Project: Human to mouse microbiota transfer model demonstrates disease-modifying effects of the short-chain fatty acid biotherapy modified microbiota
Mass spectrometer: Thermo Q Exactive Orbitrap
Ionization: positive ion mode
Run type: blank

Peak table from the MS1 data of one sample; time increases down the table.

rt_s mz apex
788 500.8608 1.1e5
788 145.1147 1.0e5
788 679.5719 8.9e4
788 352.8765 8.7e4
789 100.1123 1.5e5
789 128.9937 1.5e5
789 198.0767 1.3e5
789 1074.7425 1.3e5
789 318.2034 1.2e5
789 414.8509 9.0e4
790 658.7765 1.2e5
790 253.1554 9.0e4
790 174.1606 9.0e4
791 86.0601 1.4e5
791 129.1138 1.3e5
791 398.8418 9.7e4
792 288.1083 1.4e5
792 216.0315 1.4e5
792 277.7312 1.2e5
792 254.1249 1.1e5
792 140.9974 1.0e5
792 703.5009 1.0e5
792 679.4517 1.0e5
793 194.0495 4.3e5
793 239.1499 1.2e5
793 222.1240 1.0e5
793 179.1071 1.0e5
794 154.0438 2.5e5
794 340.3263 1.2e5
794 979.7664 1.2e5
794 149.1177 1.0e5
794 130.0926 9.8e4
794 117.0662 9.4e4
795 174.0635 2.6e5
795 212.1766 1.7e5
795 171.0641 1.7e5
795 197.1292 1.0e5
795 760.7915 9.8e4
796 147.0850 1.1e5
796 125.0712 8.7e4
